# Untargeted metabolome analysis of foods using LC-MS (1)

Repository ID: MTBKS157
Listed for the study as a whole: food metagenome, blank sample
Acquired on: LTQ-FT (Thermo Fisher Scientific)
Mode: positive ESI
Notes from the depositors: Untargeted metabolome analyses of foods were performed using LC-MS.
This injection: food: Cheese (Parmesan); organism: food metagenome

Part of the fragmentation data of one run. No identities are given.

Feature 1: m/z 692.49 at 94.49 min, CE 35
• 279.22[51]
• 291.27[192]
• 335.23[132]
• 441.29[47]
• 551.55[45]
• 573.21[43]
• 603.37[57]
• 617.35[163]
• 661.35[999]
• 675.45[86]

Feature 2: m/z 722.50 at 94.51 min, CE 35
• 291.07[44]
• 335.11[43]
• 705.32[999]
• 706.34[394]

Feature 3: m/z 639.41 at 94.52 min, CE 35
• 303.38[87]
• 339.25[89]
• 375.28[286]
• 391.49[131]
• 513.50[355]
• 514.44[100]
• 553.55[777]
• 554.46[999]
• 555.40[153]
• 639.57[97]

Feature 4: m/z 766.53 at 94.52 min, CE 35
• 291.29[125]
• 353.29[43]
• 379.37[47]
• 623.36[61]
• 706.45[55]
• 749.35[893]
• 750.45[999]

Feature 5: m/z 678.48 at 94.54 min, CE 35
• 291.18[56]
• 661.33[999]
• 662.40[477]

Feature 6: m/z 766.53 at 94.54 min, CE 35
• 291.36[52]
• 335.26[63]
• 706.42[52]
• 749.33[521]
• 750.27[999]

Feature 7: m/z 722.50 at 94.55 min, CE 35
• 291.33[57]
• 441.12[42]
• 579.21[62]
• 617.13[47]
• 661.56[66]
• 705.36[999]
• 706.40[393]

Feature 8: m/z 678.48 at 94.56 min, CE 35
• 291.26[57]
• 661.35[999]
• 662.42[423]

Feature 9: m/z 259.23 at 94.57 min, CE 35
• 241.15[999]

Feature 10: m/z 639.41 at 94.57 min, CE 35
• 287.29[62]
• 375.23[188]
• 376.41[60]
• 391.37[63]
• 513.48[286]
• 514.41[115]
• 553.41[999]
• 554.51[429]
• 555.45[74]
• 639.56[468]

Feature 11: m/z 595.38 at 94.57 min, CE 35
• 243.15[121]
• 259.02[70]
• 331.32[81]
• 375.34[138]
• 469.38[676]
• 470.45[238]
• 509.50[999]
• 510.38[243]
• 523.40[129]
• 577.49[117]

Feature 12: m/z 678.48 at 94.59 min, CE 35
• 291.30[75]
• 535.21[54]
• 661.32[999]
• 662.32[412]

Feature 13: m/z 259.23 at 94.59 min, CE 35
• 241.08[999]

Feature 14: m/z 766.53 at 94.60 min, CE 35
• 291.44[48]
• 749.38[350]
• 750.45[999]

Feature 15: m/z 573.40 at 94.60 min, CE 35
• 235.07[137]
• 291.28[999]
• 299.22[175]
• 317.21[227]
• 323.24[175]
• 335.12[436]
• 447.27[869]
• 485.21[144]
• 529.33[397]
• 555.11[201]

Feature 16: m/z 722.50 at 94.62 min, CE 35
• 291.28[66]
• 579.35[49]
• 661.45[50]
• 705.33[999]

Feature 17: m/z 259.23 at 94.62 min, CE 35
• 227.07[55]
• 241.16[999]

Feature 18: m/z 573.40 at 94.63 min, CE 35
• 176.99[115]
• 221.13[117]
• 235.19[122]
• 247.23[168]
• 255.06[113]
• 291.26[999]
• 335.16[337]
• 447.32[691]
• 485.37[182]
• 529.30[182]

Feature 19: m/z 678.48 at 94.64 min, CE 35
• 291.33[55]
• 617.44[44]
• 661.43[999]

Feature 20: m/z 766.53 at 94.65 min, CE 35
• 291.32[70]
• 623.32[49]
• 749.42[999]

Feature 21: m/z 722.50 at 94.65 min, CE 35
• 335.11[46]
• 579.29[70]
• 617.32[46]
• 704.78[82]
• 705.41[999]

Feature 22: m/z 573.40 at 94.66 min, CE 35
• 235.16[122]
• 247.07[97]
• 291.24[999]
• 317.34[184]
• 335.04[233]
• 403.11[101]
• 447.21[586]
• 485.38[221]
• 528.94[176]
• 555.39[103]

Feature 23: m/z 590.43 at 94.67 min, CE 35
• 291.30[49]
• 573.31[999]

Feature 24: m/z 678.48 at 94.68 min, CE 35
• 291.33[53]
• 535.17[45]
• 660.79[79]
• 661.43[999]

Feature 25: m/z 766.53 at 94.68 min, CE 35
• 291.29[73]
• 623.38[42]
• 705.30[44]
• 749.39[999]

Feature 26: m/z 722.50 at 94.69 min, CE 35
• 291.21[44]
• 579.33[49]
• 661.38[50]
• 705.37[999]

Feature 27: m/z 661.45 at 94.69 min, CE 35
• 235.11[197]
• 255.14[187]
• 291.30[999]
• 335.14[192]
• 485.18[250]
• 535.37[548]
• 573.39[526]
• 617.07[453]
• 617.80[209]
• 643.39[437]

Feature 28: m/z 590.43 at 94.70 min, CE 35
• 291.25[44]
• 573.30[999]

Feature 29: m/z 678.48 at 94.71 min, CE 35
• 291.26[52]
• 335.06[41]
• 535.22[42]
• 573.36[42]
• 661.30[999]

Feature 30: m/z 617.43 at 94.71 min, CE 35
• 247.29[191]
• 291.30[999]
• 299.17[196]
• 309.01[131]
• 317.27[222]
• 335.21[430]
• 441.25[139]
• 491.20[386]
• 529.27[316]
• 573.32[304]

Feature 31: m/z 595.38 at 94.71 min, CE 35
• 185.07[92]
• 243.06[103]
• 287.34[82]
• 331.30[172]
• 375.43[102]
• 469.36[683]
• 470.36[79]
• 509.49[999]
• 510.42[262]
• 577.25[110]

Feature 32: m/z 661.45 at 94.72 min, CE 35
• 202.59[222]
• 291.10[545]
• 378.53[193]
• 379.30[200]
• 459.40[260]
• 535.35[537]
• 573.43[999]
• 574.26[224]
• 617.42[466]
• 644.56[214]

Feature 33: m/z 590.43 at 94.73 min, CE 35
• 291.32[46]
• 573.29[999]

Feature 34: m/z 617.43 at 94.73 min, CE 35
• 235.08[168]
• 247.26[215]
• 291.29[999]
• 299.28[142]
• 317.13[261]
• 335.14[398]
• 485.30[204]
• 491.31[446]
• 529.25[218]
• 573.43[308]

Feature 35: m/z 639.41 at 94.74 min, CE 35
• 271.25[97]
• 287.11[119]
• 375.30[178]
• 391.06[70]
• 419.24[61]
• 513.43[329]
• 553.41[999]
• 554.54[302]
• 567.46[68]
• 639.54[81]

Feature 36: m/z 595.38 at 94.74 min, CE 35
• 243.19[68]
• 331.30[150]
• 347.53[72]
• 375.42[63]
• 469.35[411]
• 470.45[183]
• 509.40[999]
• 510.47[216]

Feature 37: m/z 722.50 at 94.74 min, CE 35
• 291.21[53]
• 579.49[66]
• 661.27[44]
• 705.31[999]
• 706.38[388]

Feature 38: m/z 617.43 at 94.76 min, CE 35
• 247.29[214]
• 265.16[138]
• 291.24[999]
• 299.17[196]
• 309.17[202]
• 335.06[663]
• 491.19[538]
• 529.26[354]
• 573.36[246]
• 599.26[210]

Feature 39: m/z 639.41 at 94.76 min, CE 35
• 243.16[44]
• 287.22[63]
• 315.22[44]
• 375.22[199]
• 391.21[87]
• 419.37[74]
• 513.32[214]
• 553.39[999]
• 554.40[327]
• 567.51[67]

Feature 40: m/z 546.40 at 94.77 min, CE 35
• 403.24[49]
• 529.33[999]

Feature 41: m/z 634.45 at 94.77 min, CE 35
• 292.32[48]
• 336.15[50]
• 575.46[43]
• 618.34[650]
• 619.41[999]

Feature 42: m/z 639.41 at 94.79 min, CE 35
• 271.17[77]
• 287.15[73]
• 347.22[75]
• 375.30[228]
• 391.34[62]
• 419.34[78]
• 513.43[382]
• 514.34[62]
• 553.42[999]
• 554.52[276]

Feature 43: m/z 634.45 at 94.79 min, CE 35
• 292.38[47]
• 493.29[54]
• 531.13[43]
• 574.61[54]
• 575.55[58]
• 618.32[326]
• 619.37[999]

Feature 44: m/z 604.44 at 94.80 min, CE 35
• 291.19[260]
• 335.07[110]
• 447.23[144]
• 485.18[74]
• 529.40[99]
• 573.32[999]

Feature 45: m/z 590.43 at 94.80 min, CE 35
• 574.31[999]
• 575.41[273]

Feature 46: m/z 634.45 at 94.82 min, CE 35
• 337.11[40]
• 618.31[338]
• 619.32[999]

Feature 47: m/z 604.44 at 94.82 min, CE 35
• 291.21[212]
• 335.14[61]
• 447.24[118]
• 529.27[60]
• 573.34[999]

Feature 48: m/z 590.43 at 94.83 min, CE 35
• 574.28[999]
• 575.33[208]

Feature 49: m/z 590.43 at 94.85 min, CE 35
• 574.29[999]
• 575.29[296]

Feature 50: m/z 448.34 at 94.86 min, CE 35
• 430.36[999]

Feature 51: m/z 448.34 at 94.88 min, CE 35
• 430.26[999]

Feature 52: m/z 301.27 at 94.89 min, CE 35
• 199.14[239]
• 255.20[327]
• 272.74[92]
• 283.13[999]

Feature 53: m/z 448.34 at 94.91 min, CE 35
• 399.37[54]
• 430.33[999]

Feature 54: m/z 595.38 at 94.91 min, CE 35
• 243.08[54]
• 331.21[170]
• 347.22[57]
• 375.44[123]
• 469.34[378]
• 470.51[105]
• 509.38[999]
• 510.39[352]
• 523.40[71]
• 595.56[435]

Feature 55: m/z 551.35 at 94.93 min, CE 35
• 243.03[93]
• 287.20[205]
• 303.18[124]
• 331.26[75]
• 425.37[750]
• 426.35[160]
• 448.10[71]
• 465.31[999]
• 466.37[116]
• 479.38[158]

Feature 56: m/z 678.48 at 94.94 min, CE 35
• 291.11[57]
• 309.09[56]
• 335.22[46]
• 535.35[95]
• 618.42[50]
• 660.74[136]
• 661.35[999]
• 662.34[941]

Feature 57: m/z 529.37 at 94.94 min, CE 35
• 176.95[111]
• 247.30[147]
• 291.35[429]
• 317.24[98]
• 335.10[424]
• 396.41[291]
• 403.15[999]
• 414.27[709]
• 441.31[97]
• 485.20[150]

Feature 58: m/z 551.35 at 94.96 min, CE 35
• 271.14[116]
• 287.23[276]
• 303.32[79]
• 331.34[130]
• 425.31[999]
• 426.33[309]
• 448.42[146]
• 465.38[969]
• 466.40[308]
• 479.24[135]

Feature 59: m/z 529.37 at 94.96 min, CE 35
• 208.96[157]
• 291.21[421]
• 315.06[117]
• 335.14[393]
• 359.32[172]
• 396.23[183]
• 403.22[999]
• 414.31[660]
• 485.32[128]
• 511.31[104]

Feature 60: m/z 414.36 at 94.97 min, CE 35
• 396.31[999]
• 397.17[46]

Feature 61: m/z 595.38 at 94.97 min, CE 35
• 243.20[76]
• 331.23[231]
• 347.19[58]
• 375.33[55]
• 469.40[398]
• 470.43[133]
• 509.39[999]
• 510.42[277]
• 511.41[61]
• 595.50[543]

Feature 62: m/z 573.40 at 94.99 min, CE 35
• 247.25[93]
• 255.08[137]
• 291.25[999]
• 315.18[116]
• 335.14[379]
• 359.12[145]
• 447.26[657]
• 485.39[204]
• 529.37[243]
• 555.06[147]

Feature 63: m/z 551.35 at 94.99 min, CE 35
• 271.20[100]
• 287.19[322]
• 417.77[78]
• 425.31[999]
• 426.14[114]
• 448.33[79]
• 465.37[800]
• 466.40[450]
• 479.44[104]
• 532.82[76]

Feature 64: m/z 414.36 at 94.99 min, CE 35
• 396.33[999]

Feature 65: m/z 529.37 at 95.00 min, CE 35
• 164.99[140]
• 209.17[147]
• 247.26[245]
• 291.28[445]
• 335.21[343]
• 396.35[344]
• 403.19[887]
• 414.14[999]
• 441.29[157]
• 485.33[171]

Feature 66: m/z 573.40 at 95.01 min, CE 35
• 291.30[999]
• 317.11[123]
• 335.29[441]
• 359.17[191]
• 378.96[132]
• 441.21[176]
• 447.30[681]
• 485.36[291]
• 529.28[270]
• 555.35[225]

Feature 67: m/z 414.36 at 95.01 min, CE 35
• 396.25[999]
• 396.99[46]

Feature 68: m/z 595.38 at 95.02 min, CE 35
• 271.24[60]
• 287.21[92]
• 331.20[172]
• 347.18[74]
• 469.35[422]
• 470.38[81]
• 509.39[999]
• 510.49[353]
• 511.61[65]
• 595.64[395]

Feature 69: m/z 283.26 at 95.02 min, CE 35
• 157.07[41]
• 185.17[43]
• 186.20[90]
• 200.13[52]
• 214.21[56]
• 228.08[52]
• 248.18[257]
• 266.24[999]

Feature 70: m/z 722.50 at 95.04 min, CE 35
• 291.27[43]
• 335.20[47]
• 397.32[44]
• 579.38[46]
• 617.40[51]
• 661.36[54]
• 705.31[999]

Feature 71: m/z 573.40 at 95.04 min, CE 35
• 235.19[149]
• 255.03[132]
• 289.33[115]
• 291.27[999]
• 335.15[365]
• 359.22[182]
• 378.84[99]
• 447.22[500]
• 485.28[295]
• 529.31[306]

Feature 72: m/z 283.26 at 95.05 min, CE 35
• 186.13[50]
• 199.22[48]
• 214.18[92]
• 248.23[230]
• 266.27[999]

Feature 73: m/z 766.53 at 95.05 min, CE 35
• 291.34[53]
• 705.53[70]
• 749.36[999]

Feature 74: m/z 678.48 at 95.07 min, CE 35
• 291.19[66]
• 535.17[102]
• 660.87[292]
• 661.47[999]

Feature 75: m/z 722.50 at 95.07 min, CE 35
• 291.29[63]
• 579.31[86]
• 617.44[52]
• 705.39[999]

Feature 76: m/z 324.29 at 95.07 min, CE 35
• 268.23[999]

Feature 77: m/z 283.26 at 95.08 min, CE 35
• 171.12[40]
• 186.02[52]
• 200.15[67]
• 214.15[78]
• 228.27[82]
• 248.20[241]
• 265.64[62]
• 266.31[999]

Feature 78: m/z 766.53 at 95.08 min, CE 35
• 299.39[54]
• 309.07[42]
• 389.65[43]
• 441.30[48]
• 623.27[45]
• 705.30[59]
• 721.54[44]
• 749.27[999]

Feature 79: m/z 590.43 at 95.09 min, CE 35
• 291.31[41]
• 447.34[48]
• 573.30[999]

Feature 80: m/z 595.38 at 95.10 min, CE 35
• 243.22[75]
• 287.20[51]
• 331.30[229]
• 332.25[50]
• 375.32[49]
• 469.30[356]
• 470.36[113]
• 509.40[999]
• 510.49[236]
• 523.38[88]

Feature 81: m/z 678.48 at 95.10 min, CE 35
• 291.24[66]
• 335.08[42]
• 660.81[60]
• 661.42[999]

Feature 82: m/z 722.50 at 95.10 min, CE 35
• 291.26[130]
• 335.11[66]
• 466.44[41]
• 705.25[999]

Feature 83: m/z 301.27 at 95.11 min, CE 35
• 199.18[103]
• 216.21[128]
• 236.26[141]
• 243.20[116]
• 253.05[999]
• 266.13[188]
• 273.43[177]
• 284.25[471]
• 288.02[152]

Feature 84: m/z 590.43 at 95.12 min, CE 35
• 447.19[44]
• 573.29[999]

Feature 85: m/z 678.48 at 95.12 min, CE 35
• 291.27[58]
• 535.30[104]
• 661.28[999]

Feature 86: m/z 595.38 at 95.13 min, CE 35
• 287.09[77]
• 315.30[42]
• 331.16[199]
• 347.33[93]
• 469.41[370]
• 470.45[87]
• 509.36[999]
• 510.46[145]
• 577.56[89]
• 595.36[45]

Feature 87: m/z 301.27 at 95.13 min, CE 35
• 157.05[417]
• 253.15[999]
• 260.94[224]
• 267.10[802]
• 284.68[770]

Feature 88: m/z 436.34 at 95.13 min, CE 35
• 154.00[90]
• 304.30[383]
• 323.26[999]
• 324.43[40]
• 418.48[799]

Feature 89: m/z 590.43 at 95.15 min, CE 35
• 291.27[42]
• 573.27[999]

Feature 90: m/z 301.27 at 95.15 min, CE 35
• 213.32[862]
• 284.58[999]

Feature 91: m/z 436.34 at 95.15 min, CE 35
• 291.32[67]
• 304.30[385]
• 322.25[54]
• 323.31[999]
• 324.23[50]
• 390.37[41]
• 418.42[736]
• 419.50[81]

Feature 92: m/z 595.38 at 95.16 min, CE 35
• 243.10[91]
• 331.25[151]
• 347.32[77]
• 469.42[383]
• 470.41[73]
• 509.42[999]
• 510.37[259]
• 523.39[71]
• 577.61[200]
• 595.47[71]

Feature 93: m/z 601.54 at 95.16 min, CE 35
• 282.99[999]
• 300.87[383]
• 364.90[145]
• 381.28[293]
• 413.26[300]
• 422.57[135]
• 429.38[247]
• 530.14[143]
• 531.06[162]
• 583.20[318]

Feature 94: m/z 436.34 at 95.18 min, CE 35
• 154.02[82]
• 304.33[309]
• 305.26[50]
• 322.45[86]
• 323.33[999]
• 418.41[752]

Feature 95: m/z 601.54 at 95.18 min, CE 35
• 283.08[999]
• 409.04[593]
• 467.43[367]
• 513.82[421]
• 529.78[330]
• 549.16[519]
• 554.91[614]
• 559.70[341]
• 565.14[334]
• 583.07[803]

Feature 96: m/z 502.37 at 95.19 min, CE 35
• 485.31[999]

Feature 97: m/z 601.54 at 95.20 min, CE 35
• 283.24[999]
• 301.20[411]
• 356.14[301]
• 471.25[241]
• 485.87[278]
• 539.31[525]
• 560.55[252]
• 570.51[253]
• 583.34[712]
• 584.21[458]

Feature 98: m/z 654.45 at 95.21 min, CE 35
• 336.24[538]
• 354.27[263]
• 494.24[70]
• 541.43[198]
• 618.17[999]
• 636.20[108]

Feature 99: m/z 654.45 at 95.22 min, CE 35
• 336.20[608]
• 337.21[909]
• 354.22[261]
• 355.23[227]
• 541.15[78]
• 542.26[227]
• 618.67[493]
• 619.36[999]
• 636.51[99]
• 637.30[222]

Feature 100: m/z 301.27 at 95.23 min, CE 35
• 71.08[161]
• 165.95[222]
• 173.13[152]
• 176.98[112]
• 190.25[288]
• 217.15[501]
• 269.18[142]
• 272.87[245]
• 281.29[334]
• 283.24[999]

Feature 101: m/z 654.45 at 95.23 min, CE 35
• 336.27[429]
• 354.16[205]
• 494.14[90]
• 541.45[192]
• 617.54[88]
• 618.24[999]
• 636.35[168]

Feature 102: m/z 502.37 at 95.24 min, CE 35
• 359.22[40]
• 484.73[57]
• 485.35[999]

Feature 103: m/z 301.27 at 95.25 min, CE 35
• 199.12[168]
• 209.17[999]
• 211.33[354]
• 225.97[254]
• 238.41[555]
• 240.17[608]
• 254.99[496]
• 271.15[306]
• 272.52[588]
• 283.21[924]

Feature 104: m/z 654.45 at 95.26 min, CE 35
• 336.25[523]
• 354.13[199]
• 494.18[60]
• 512.15[49]
• 541.25[160]
• 618.26[999]
• 635.87[69]
• 636.56[52]

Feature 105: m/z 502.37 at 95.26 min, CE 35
• 485.23[999]

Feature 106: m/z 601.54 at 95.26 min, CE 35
• 283.54[333]
• 284.22[427]
• 300.13[523]
• 409.64[738]
• 453.42[295]
• 485.15[541]
• 529.44[372]
• 548.80[389]
• 553.01[999]
• 584.19[415]

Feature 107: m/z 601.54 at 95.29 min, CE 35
• 265.17[234]
• 283.19[569]
• 439.32[314]
• 447.29[130]
• 472.63[242]
• 485.32[999]
• 543.77[143]
• 583.52[130]
• 584.44[210]
• 585.55[522]

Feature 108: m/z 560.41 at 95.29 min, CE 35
• 335.19[106]
• 403.25[210]
• 485.30[41]
• 529.31[999]

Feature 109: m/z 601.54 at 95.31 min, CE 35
• 176.24[188]
• 203.16[152]
• 265.18[156]
• 282.95[220]
• 284.67[296]
• 370.94[161]
• 485.41[999]
• 507.50[174]
• 523.34[148]
• 585.48[278]

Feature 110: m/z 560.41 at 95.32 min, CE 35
• 291.36[106]
• 335.18[81]
• 403.27[147]
• 485.34[51]
• 529.33[999]

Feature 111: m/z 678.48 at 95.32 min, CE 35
• 291.31[53]
• 535.37[48]
• 536.41[45]
• 618.51[53]
• 661.36[999]
• 662.34[969]

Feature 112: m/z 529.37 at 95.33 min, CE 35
• 177.13[144]
• 209.21[120]
• 291.26[644]
• 315.28[201]
• 317.31[122]
• 335.20[527]
• 396.38[162]
• 403.26[999]
• 414.25[363]
• 485.18[167]

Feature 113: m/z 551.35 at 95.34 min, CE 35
• 199.02[204]
• 271.24[102]
• 287.21[440]
• 331.31[182]
• 425.37[559]
• 451.44[75]
• 465.42[999]
• 466.44[357]
• 532.41[81]
• 533.36[154]

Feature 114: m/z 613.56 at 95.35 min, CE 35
• 293.12[556]
• 339.16[417]
• 375.98[327]
• 451.47[369]
• 482.32[366]
• 533.58[659]
• 546.84[323]
• 567.74[381]
• 595.00[999]
• 595.62[794]

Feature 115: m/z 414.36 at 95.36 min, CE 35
• 396.30[999]

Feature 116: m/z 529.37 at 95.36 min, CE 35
• 221.23[103]
• 247.27[143]
• 279.10[95]
• 291.29[605]
• 315.04[157]
• 317.42[104]
• 335.20[380]
• 403.26[999]
• 414.30[346]
• 441.35[103]

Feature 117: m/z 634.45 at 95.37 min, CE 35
• 291.16[50]
• 491.32[47]
• 617.38[999]

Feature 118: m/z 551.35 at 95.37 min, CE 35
• 199.09[155]
• 271.18[93]
• 287.16[262]
• 331.25[191]
• 425.41[979]
• 426.38[190]
• 465.35[999]
• 466.50[370]
• 492.28[95]
• 533.18[81]
